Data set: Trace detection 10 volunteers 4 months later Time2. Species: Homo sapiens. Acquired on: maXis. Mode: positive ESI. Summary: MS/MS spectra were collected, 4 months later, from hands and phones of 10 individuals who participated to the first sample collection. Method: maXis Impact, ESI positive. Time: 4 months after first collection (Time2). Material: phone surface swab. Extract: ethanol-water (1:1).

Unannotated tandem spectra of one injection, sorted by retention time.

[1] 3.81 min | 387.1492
20-100%: 99.0813; 133.0660; 181.1295; 188.1004; 189.1199; 191.0713; 201.1112; 207.1133; 218.0930; 221.1574; 243.0796; 248.0864; 250.0656; 261.0544; 276.0747; 293.0935; 307.0946; 319.1055; 335.2554; 337.1063; 351.1242; 352.1213; 354.2627; 357.1329; 360.1298; 369.1352; 385.1701; 385.2107

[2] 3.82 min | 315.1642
20-100%: 92.9731; 107.0512; 120.0881; 121.0890; 124.1123; 128.9906; 133.0646; 134.0688; 135.1263; 145.1039; 149.0602; 155.0747; 167.0728; 169.0903; 174.0539; 189.1172; 191.1116; 193.0540; 241.7503; 243.1572; 247.0500; 254.0863; 257.1505; 267.1098; 275.1514; 294.1399; 295.1249; 315.1609

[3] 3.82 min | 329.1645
20-100%: 90.0658; 111.0797; 121.1021; 123.0791; 125.0965; 143.0542; 153.0565; 155.0524; 156.1072; 167.1475; 168.1163; 179.1103; 181.0519; 203.1144; 210.0393; 222.0877; 235.0790; 241.0576; 249.0925; 259.0849; 265.1780; 269.0780; 282.1821; 291.1236; 292.2282; 310.1695; 327.1526; 327.1726

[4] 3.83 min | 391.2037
20-100%: 129.0563; 173.0810; 201.1131; 373.1890
5-20%: 101.0589; 111.0450; 127.0745; 139.0480; 147.0701; 155.0701; 174.0864; 183.1000; 202.1174; 203.1182; 221.1144; 245.1356; 251.1237; 329.1631; 369.1326; 374.1906; 375.1852; 389.2028
0-5%: 167.0703; 189.2021; 227.1292; 229.1244; 242.0970; 263.1518

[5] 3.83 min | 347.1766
20-100%: 85.0604; 101.0630; 121.0649; 129.0569; 134.0804; 154.1542; 155.1102; 175.1110; 176.0789; 201.1100; 201.1682; 208.0797; 211.1310; 231.1744; 235.0150; 237.1494; 239.0726; 240.0884; 240.1624; 258.0865; 261.1167; 303.1541; 305.1721; 310.2467; 312.2277; 329.1543; 336.1161; 336.7074

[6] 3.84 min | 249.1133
20-100%: 109.0024; 113.0580; 119.0848; 122.9886; 138.0594; 145.0152; 155.1045; 157.0338; 157.1062; 172.0746; 184.0906; 189.1282; 191.0764; 191.1094; 207.1134; 208.0768; 217.0950; 217.1184; 226.1008; 226.1756; 227.0894; 228.0832; 229.1093; 231.1230; 236.0994; 242.0970; 246.9925; 249.1132

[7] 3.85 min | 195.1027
20-100%: 195.1001
5-20%: 94.0739; 121.0670; 123.0172; 125.0407; 135.1193; 142.9684; 151.0734; 162.0673; 165.0186; 173.0731
0-5%: 187.2333; 191.1753

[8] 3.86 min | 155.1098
20-100%: 93.0701; 95.0589; 95.0855; 96.0922; 106.0390; 109.1028; 115.9649; 119.0846; 137.0952; 155.1073
5-20%: 83.0460; 85.0291; 85.9437; 91.0544; 93.0440; 99.0487; 99.0824; 109.0314; 109.0813; 113.0600; 113.9600; 117.0713; 119.9789; 127.1078; 131.9480; 131.9731; 138.0967
0-5%: 139.9152

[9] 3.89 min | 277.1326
20-100%: 81.0701; 93.0728; 107.0846; 115.0366; 125.0273; 139.1159; 144.0914; 163.0431; 164.0790; 167.0469; 176.1526; 186.0994; 203.0890; 208.0852; 209.1343; 218.9953; 224.1237; 227.0591; 229.0487; 230.0739; 245.0941; 254.0892; 258.0574; 258.1383; 259.1776; 263.0947; 264.1351; 273.1410

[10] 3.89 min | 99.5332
20-100%: 79.0189; 82.0172; 88.0225; 88.9999

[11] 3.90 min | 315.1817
20-100%: 105.0698; 125.0986; 135.0800; 135.1217; 137.0975; 139.0737; 144.0819; 149.0670; 157.1011; 160.0432; 183.0523; 198.1166; 203.1001; 217.0801; 234.1187; 244.0330; 245.0444; 265.0879; 271.0566; 279.2101; 287.1438; 288.0855; 297.0928; 297.2437; 298.1709; 299.1614; 305.6714; 315.1785

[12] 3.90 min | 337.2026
20-100%: 113.0453; 181.0812; 223.0466; 233.1149; 272.1816; 279.1303; 292.0750; 299.0892; 303.1539; 317.6906; 319.1538; 319.1879; 322.1080; 335.1830; 335.2138; 337.1992
5-20%: 157.1085; 164.1199; 177.0890; 185.0611; 225.1231; 236.1359; 250.0733; 264.0383; 288.1429; 293.1701; 319.2285; 321.1194
